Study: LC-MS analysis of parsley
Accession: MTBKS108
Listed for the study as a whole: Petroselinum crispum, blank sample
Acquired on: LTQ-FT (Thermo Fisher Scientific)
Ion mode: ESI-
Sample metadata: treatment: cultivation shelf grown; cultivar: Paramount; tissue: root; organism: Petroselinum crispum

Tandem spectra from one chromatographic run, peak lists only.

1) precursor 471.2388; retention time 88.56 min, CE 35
218.943 = 9 | 232.976 = 7 | 237.045 = 12 | 261.147 = 27 | 267.985 = 8 | 273.194 = 10 | 279.204 = 20 | 299.213 = 7 | 305.166 = 38 | 311.230 = 9 | 313.140 = 8 | 325.228 = 8 | 353.254 = 7 | 386.925 = 18 | 395.219 = 9 | 408.785 = 10 | 409.423 = 55 | 411.254 = 8 | 425.034 = 44 | 426.213 = 45 | 427.324 = 100 | 435.319 = 52 | 436.333 = 9 | 439.263 = 8 | 452.008 = 14 | 453.171 = 53 | 456.196 = 15 | 457.366 = 8

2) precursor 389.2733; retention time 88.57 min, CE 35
126.935 = 1 | 150.805 = 1 | 153.032 = 2 | 172.999 = 1 | 185.039 = 1 | 212.782 = 2 | 243.107 = 1 | 246.956 = 1 | 268.133 = 1 | 273.015 = 1 | 288.934 = 2 | 299.030 = 5 | 301.377 = 1 | 304.116 = 1 | 304.914 = 4 | 307.343 = 3 | 327.354 = 15 | 331.106 = 2 | 337.201 = 14 | 345.243 = 100 | 347.288 = 11 | 355.107 = 3 | 371.326 = 4 | 372.824 = 15 | 373.456 = 54

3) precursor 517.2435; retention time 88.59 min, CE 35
231.944 = 4 | 282.064 = 15 | 289.182 = 7 | 291.057 = 15 | 311.102 = 19 | 339.226 = 7 | 369.259 = 35 | 388.376 = 4 | 393.314 = 8 | 417.476 = 5 | 419.270 = 16 | 429.029 = 4 | 431.340 = 15 | 432.950 = 10 | 447.341 = 5 | 463.464 = 83 | 469.390 = 7 | 471.285 = 39 | 472.941 = 11 | 474.274 = 19 | 475.806 = 12 | 479.270 = 12 | 481.182 = 10 | 482.183 = 14 | 485.240 = 11 | 494.742 = 11 | 499.224 = 100 | 500.022 = 11

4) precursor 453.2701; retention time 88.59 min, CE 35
175.039 = 7 | 355.229 = 4 | 399.248 = 1 | 407.359 = 100 | 409.403 = 1 | 435.029 = 6

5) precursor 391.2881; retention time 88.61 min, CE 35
181.026 = 2 | 209.010 = 1 | 229.983 = 1 | 243.133 = 3 | 259.315 = 2 | 289.078 = 1 | 297.173 = 1 | 299.223 = 10 | 317.306 = 1 | 326.798 = 2 | 337.244 = 12 | 345.214 = 100 | 347.862 = 6 | 353.303 = 2 | 355.144 = 5 | 361.696 = 1 | 373.259 = 74 | 374.305 = 5 | 375.375 = 5

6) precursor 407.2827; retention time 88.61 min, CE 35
329.392 = 1 | 343.398 = 6 | 360.893 = 1 | 389.346 = 100

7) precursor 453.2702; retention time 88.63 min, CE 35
175.038 = 8 | 339.284 = 1 | 355.185 = 3 | 407.309 = 100 | 409.198 = 3 | 417.143 = 1 | 435.031 = 5

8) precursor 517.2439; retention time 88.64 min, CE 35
225.038 = 7 | 230.261 = 7 | 335.705 = 4 | 349.102 = 6 | 389.168 = 3 | 398.096 = 8 | 409.095 = 2 | 418.272 = 13 | 427.294 = 5 | 433.176 = 7 | 445.483 = 24 | 454.327 = 27 | 460.399 = 3 | 463.358 = 100 | 471.257 = 38 | 473.082 = 35 | 476.545 = 5 | 481.662 = 20 | 482.278 = 17 | 487.320 = 5 | 489.453 = 10 | 499.201 = 67 | 513.262 = 5

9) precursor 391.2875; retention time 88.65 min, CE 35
122.923 = 1 | 167.088 = 1 | 235.248 = 1 | 261.236 = 2 | 299.301 = 7 | 303.007 = 2 | 304.076 = 2 | 319.172 = 2 | 319.882 = 1 | 327.340 = 12 | 331.300 = 1 | 333.408 = 1 | 337.106 = 7 | 344.688 = 12 | 345.385 = 100 | 347.194 = 8 | 348.214 = 2 | 348.922 = 2 | 371.415 = 2 | 373.303 = 48 | 374.309 = 4

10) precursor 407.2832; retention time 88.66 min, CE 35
329.286 = 2 | 343.397 = 4 | 361.175 = 1 | 389.325 = 100

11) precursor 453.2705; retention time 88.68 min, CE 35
174.957 = 8 | 311.259 = 1 | 355.244 = 3 | 357.331 = 1 | 391.430 = 1 | 398.984 = 2 | 407.413 = 100 | 417.143 = 1 | 435.093 = 6

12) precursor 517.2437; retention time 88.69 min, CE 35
156.918 = 15 | 231.034 = 5 | 252.936 = 11 | 257.214 = 1 | 263.323 = 6 | 289.217 = 3 | 291.165 = 7 | 304.961 = 6 | 323.336 = 5 | 427.355 = 6 | 443.293 = 20 | 444.502 = 8 | 445.160 = 17 | 448.020 = 6 | 454.273 = 12 | 457.448 = 3 | 460.881 = 20 | 463.397 = 42 | 467.420 = 10 | 471.527 = 23 | 473.378 = 24 | 486.495 = 7 | 496.943 = 7 | 499.412 = 100 | 502.545 = 19

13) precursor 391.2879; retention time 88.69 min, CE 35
154.986 = 2 | 168.042 = 1 | 214.004 = 2 | 228.047 = 2 | 243.241 = 2 | 293.321 = 4 | 311.737 = 2 | 313.200 = 2 | 317.204 = 3 | 320.168 = 2 | 327.306 = 15 | 334.303 = 3 | 337.189 = 9 | 345.197 = 100 | 345.855 = 3 | 347.697 = 6 | 349.384 = 4 | 373.298 = 52 | 374.281 = 7

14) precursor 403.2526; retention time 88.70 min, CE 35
137.104 = 8 | 149.087 = 6 | 151.119 = 7 | 253.257 = 8 | 271.847 = 9 | 273.170 = 13 | 277.064 = 8 | 289.048 = 6 | 292.278 = 9 | 310.869 = 18 | 313.265 = 12 | 319.248 = 7 | 321.272 = 12 | 323.318 = 13 | 331.713 = 7 | 335.958 = 5 | 339.237 = 47 | 341.414 = 9 | 357.223 = 94 | 359.384 = 24 | 360.273 = 14 | 367.262 = 12 | 374.210 = 10 | 384.954 = 74 | 387.341 = 100 | 388.279 = 6 | 396.391 = 5 | 397.107 = 9

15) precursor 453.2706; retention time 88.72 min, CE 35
175.060 = 5 | 355.191 = 2 | 407.337 = 100 | 408.023 = 1 | 409.320 = 1 | 417.027 = 1 | 435.175 = 6

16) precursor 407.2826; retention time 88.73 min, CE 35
329.395 = 2 | 343.391 = 5 | 363.197 = 1 | 389.388 = 100

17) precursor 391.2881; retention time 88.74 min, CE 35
195.014 = 1 | 299.194 = 5 | 303.129 = 2 | 305.041 = 1 | 317.754 = 2 | 320.240 = 2 | 327.373 = 21 | 331.282 = 2 | 345.160 = 100 | 345.884 = 1 | 347.048 = 5 | 348.131 = 3 | 354.786 = 1 | 355.387 = 2 | 373.364 = 43 | 375.399 = 3 | 376.293 = 2

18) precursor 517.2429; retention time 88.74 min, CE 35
201.030 = 6 | 253.254 = 16 | 315.813 = 7 | 337.000 = 5 | 343.038 = 16 | 344.700 = 9 | 347.223 = 8 | 362.962 = 30 | 386.840 = 19 | 407.340 = 10 | 417.028 = 9 | 427.180 = 16 | 431.324 = 8 | 432.979 = 10 | 435.221 = 5 | 436.374 = 7 | 445.016 = 19 | 454.044 = 40 | 459.854 = 7 | 463.376 = 60 | 471.049 = 38 | 473.155 = 46 | 481.004 = 5 | 482.117 = 9 | 499.432 = 100 | 500.053 = 17 | 502.465 = 14 | 515.198 = 14

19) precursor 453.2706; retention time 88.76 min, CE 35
175.001 = 6 | 355.286 = 3 | 407.315 = 100 | 409.289 = 1 | 435.076 = 5

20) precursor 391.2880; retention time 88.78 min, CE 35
199.196 = 1 | 243.197 = 1 | 263.215 = 1 | 288.914 = 2 | 299.144 = 4 | 323.063 = 1 | 327.292 = 20 | 333.255 = 3 | 337.196 = 6 | 345.241 = 100 | 347.118 = 13 | 355.230 = 3 | 363.275 = 2 | 371.202 = 1 | 372.154 = 2 | 373.363 = 61 | 374.402 = 4 | 375.460 = 3 | 376.323 = 3

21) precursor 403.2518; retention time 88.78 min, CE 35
134.831 = 10 | 152.807 = 4 | 179.097 = 8 | 221.174 = 3 | 246.254 = 5 | 246.999 = 8 | 275.232 = 7 | 285.356 = 4 | 289.079 = 9 | 311.314 = 5 | 314.936 = 4 | 317.152 = 12 | 319.885 = 3 | 321.366 = 7 | 334.092 = 11 | 339.331 = 84 | 341.274 = 9 | 352.968 = 4 | 357.075 = 52 | 359.257 = 18 | 367.884 = 3 | 374.805 = 4 | 384.167 = 7 | 385.162 = 100 | 385.940 = 13 | 387.411 = 38 | 388.344 = 3 | 398.332 = 4

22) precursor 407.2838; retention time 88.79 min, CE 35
310.982 = 2 | 329.360 = 1 | 343.367 = 7 | 361.069 = 2 | 389.319 = 100

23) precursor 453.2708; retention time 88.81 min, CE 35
175.013 = 6 | 339.167 = 1 | 355.373 = 3 | 381.315 = 1 | 398.853 = 1 | 407.354 = 100 | 409.256 = 1 | 435.036 = 5

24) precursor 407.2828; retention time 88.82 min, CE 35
329.308 = 1 | 343.382 = 5 | 361.025 = 2 | 389.351 = 100

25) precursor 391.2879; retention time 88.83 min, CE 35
202.082 = 1 | 249.261 = 1 | 253.234 = 1 | 278.781 = 1 | 301.044 = 2 | 305.301 = 1 | 309.051 = 2 | 317.154 = 2 | 319.308 = 2 | 334.146 = 3 | 337.232 = 7 | 345.286 = 100 | 347.301 = 11 | 355.150 = 3 | 363.099 = 6 | 373.238 = 58 | 374.187 = 4 | 375.446 = 2

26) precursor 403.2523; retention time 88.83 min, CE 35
151.006 = 7 | 153.148 = 7 | 200.888 = 2 | 204.978 = 3 | 208.785 = 5 | 211.256 = 7 | 213.246 = 9 | 214.969 = 6 | 247.197 = 6 | 267.183 = 8 | 289.251 = 3 | 313.008 = 3 | 317.323 = 7 | 329.189 = 19 | 339.275 = 71 | 345.957 = 7 | 355.071 = 2 | 357.122 = 59 | 358.302 = 2 | 359.216 = 23 | 363.015 = 7 | 368.193 = 2 | 373.399 = 4 | 385.217 = 100 | 385.932 = 5 | 387.338 = 98

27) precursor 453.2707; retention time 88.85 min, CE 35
174.959 = 6 | 355.276 = 2 | 407.339 = 100 | 409.244 = 2 | 435.145 = 7

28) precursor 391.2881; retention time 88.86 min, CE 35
182.074 = 2 | 219.805 = 2 | 227.224 = 3 | 243.134 = 3 | 275.005 = 1 | 277.154 = 4 | 279.217 = 1 | 289.110 = 2 | 291.099 = 3 | 299.183 = 1 | 311.310 = 1 | 319.262 = 4 | 327.255 = 12 | 329.161 = 3 | 337.200 = 9 | 340.875 = 2 | 345.277 = 100 | 347.240 = 11 | 349.026 = 1 | 355.200 = 2 | 359.203 = 1 | 371.161 = 4 | 372.254 = 1 | 373.389 = 54 | 376.279 = 2

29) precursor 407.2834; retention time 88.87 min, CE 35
329.328 = 2 | 343.318 = 5 | 361.051 = 2 | 389.288 = 100

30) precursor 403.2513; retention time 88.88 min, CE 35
136.912 = 2 | 153.162 = 12 | 203.188 = 3 | 239.168 = 2 | 241.246 = 3 | 263.157 = 3 | 287.295 = 9 | 289.151 = 5 | 312.838 = 2 | 315.097 = 3 | 317.054 = 6 | 318.860 = 7 | 323.332 = 7 | 327.142 = 3 | 333.977 = 2 | 335.224 = 14 | 339.295 = 88 | 345.108 = 4 | 346.969 = 3 | 357.168 = 64 | 359.249 = 30 | 367.187 = 7 | 369.109 = 2 | 375.208 = 22 | 384.354 = 37 | 385.327 = 100 | 386.382 = 8 | 387.477 = 74

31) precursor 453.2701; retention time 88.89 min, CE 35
174.978 = 4 | 355.315 = 1 | 399.149 = 1 | 407.306 = 100 | 434.980 = 6

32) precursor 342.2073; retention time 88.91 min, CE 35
158.130 = 2 | 270.240 = 3 | 272.257 = 3 | 282.230 = 2 | 298.246 = 100 | 299.317 = 1 | 323.186 = 1 | 324.221 = 22

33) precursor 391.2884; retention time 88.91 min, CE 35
152.973 = 1 | 221.036 = 3 | 241.159 = 2 | 299.374 = 3 | 301.054 = 6 | 307.052 = 1 | 311.168 = 2 | 317.019 = 1 | 319.196 = 5 | 337.322 = 15 | 345.241 = 100 | 347.381 = 9 | 359.311 = 3 | 373.256 = 62 | 374.141 = 7

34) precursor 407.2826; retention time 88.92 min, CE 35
311.038 = 1 | 329.298 = 2 | 343.398 = 6 | 389.369 = 100

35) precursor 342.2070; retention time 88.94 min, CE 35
158.049 = 2 | 172.075 = 1 | 242.131 = 2 | 270.161 = 3 | 272.156 = 2 | 282.276 = 2 | 298.269 = 100 | 299.233 = 1 | 324.279 = 18

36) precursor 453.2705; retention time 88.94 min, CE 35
174.957 = 4 | 339.206 = 1 | 355.338 = 3 | 407.435 = 100 | 417.170 = 2 | 435.200 = 5

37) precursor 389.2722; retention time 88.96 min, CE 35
135.973 = 2 | 195.106 = 4 | 203.139 = 1 | 221.053 = 1 | 228.176 = 2 | 243.304 = 2 | 264.200 = 2 | 281.234 = 1 | 284.137 = 2 | 285.145 = 1 | 291.009 = 2 | 299.268 = 4 | 317.095 = 2 | 319.231 = 3 | 323.226 = 2 | 329.223 = 4 | 333.179 = 2 | 337.300 = 3 | 345.292 = 100 | 347.196 = 9 | 358.385 = 1 | 361.372 = 1 | 363.656 = 3 | 373.306 = 54 | 374.109 = 5 | 375.446 = 10

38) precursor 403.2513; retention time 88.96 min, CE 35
152.874 = 3 | 205.059 = 4 | 209.262 = 4 | 211.053 = 8 | 220.777 = 4 | 223.887 = 3 | 264.046 = 8 | 289.072 = 4 | 290.290 = 3 | 309.330 = 8 | 311.341 = 4 | 318.777 = 3 | 323.336 = 6 | 339.246 = 52 | 346.172 = 5 | 357.051 = 57 | 359.319 = 16 | 365.151 = 5 | 367.230 = 12 | 369.207 = 10 | 373.220 = 11 | 375.120 = 5 | 375.934 = 10 | 385.163 = 100 | 386.161 = 12 | 387.388 = 50 | 388.354 = 3 | 397.220 = 3

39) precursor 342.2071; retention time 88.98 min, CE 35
158.051 = 1 | 172.075 = 2 | 270.333 = 2 | 298.280 = 100 | 324.194 = 20

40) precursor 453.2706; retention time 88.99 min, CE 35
174.965 = 4 | 355.288 = 2 | 399.069 = 1 | 407.320 = 100 | 417.136 = 1 | 435.008 = 5

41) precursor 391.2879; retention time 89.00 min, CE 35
151.995 = 2 | 168.999 = 2 | 226.991 = 1 | 233.038 = 1 | 261.292 = 1 | 269.333 = 1 | 291.042 = 1 | 296.115 = 4 | 299.249 = 10 | 303.178 = 2 | 304.950 = 1 | 307.109 = 2 | 308.198 = 4 | 308.957 = 1 | 327.323 = 20 | 337.277 = 12 | 343.055 = 2 | 345.261 = 100 | 347.306 = 6 | 347.926 = 3 | 348.775 = 2 | 350.310 = 1 | 355.346 = 5 | 359.312 = 2 | 363.393 = 2 | 373.315 = 49 | 374.262 = 9 | 375.350 = 6

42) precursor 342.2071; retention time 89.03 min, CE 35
158.096 = 2 | 172.146 = 1 | 270.140 = 4 | 272.312 = 1 | 282.315 = 2 | 298.251 = 100 | 323.650 = 2 | 324.254 = 16

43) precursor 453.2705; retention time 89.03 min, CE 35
175.014 = 5 | 271.317 = 1 | 399.204 = 2 | 407.386 = 100 | 434.993 = 4 | 435.756 = 1

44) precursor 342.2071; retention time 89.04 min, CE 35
158.098 = 3 | 171.920 = 2 | 271.264 = 2 | 273.294 = 1 | 282.326 = 2 | 298.268 = 100 | 299.290 = 65 | 324.260 = 16 | 325.309 = 13

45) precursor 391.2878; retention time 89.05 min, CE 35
142.106 = 2 | 190.801 = 1 | 202.028 = 1 | 208.978 = 1 | 220.936 = 2 | 229.047 = 1 | 243.280 = 1 | 249.211 = 2 | 255.204 = 2 | 271.182 = 1 | 288.963 = 3 | 299.297 = 1 | 305.668 = 1 | 317.059 = 5 | 318.851 = 2 | 327.335 = 22 | 337.270 = 8 | 344.738 = 18 | 345.385 = 100 | 347.344 = 10 | 356.891 = 1 | 371.165 = 2 | 373.308 = 69 | 374.316 = 3 | 375.358 = 6

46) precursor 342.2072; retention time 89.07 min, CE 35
158.099 = 1 | 172.101 = 1 | 270.201 = 2 | 272.201 = 2 | 282.316 = 2 | 298.260 = 100 | 324.183 = 18

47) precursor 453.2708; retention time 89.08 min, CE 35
175.022 = 3 | 299.087 = 1 | 355.271 = 2 | 399.073 = 2 | 407.332 = 100 | 435.212 = 4 | 436.188 = 1

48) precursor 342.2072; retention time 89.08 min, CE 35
158.007 = 2 | 172.049 = 1 | 270.100 = 3 | 271.209 = 1 | 272.331 = 2 | 282.242 = 2 | 298.289 = 100 | 299.366 = 58 | 324.250 = 16 | 325.285 = 12 | 327.367 = 1

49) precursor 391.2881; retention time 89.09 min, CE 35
167.163 = 3 | 177.150 = 2 | 182.893 = 2 | 239.250 = 3 | 281.202 = 2 | 292.185 = 1 | 292.888 = 2 | 299.253 = 9 | 300.889 = 2 | 305.116 = 3 | 307.068 = 3 | 316.854 = 3 | 319.309 = 3 | 337.267 = 10 | 344.824 = 12 | 345.425 = 100 | 347.093 = 16 | 355.032 = 5 | 357.264 = 2 | 359.253 = 2 | 371.920 = 2 | 373.258 = 82 | 374.329 = 9 | 375.400 = 10 | 376.421 = 1 | 381.866 = 3

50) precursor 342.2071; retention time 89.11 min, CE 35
158.099 = 2 | 172.118 = 1 | 272.271 = 1 | 282.293 = 2 | 298.259 = 100 | 324.191 = 19

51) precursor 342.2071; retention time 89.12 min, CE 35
157.981 = 1 | 161.131 = 1 | 172.028 = 1 | 272.281 = 2 | 273.266 = 1 | 282.333 = 1 | 283.233 = 2 | 298.294 = 100 | 299.286 = 50 | 324.208 = 19 | 325.352 = 15 | 327.394 = 1
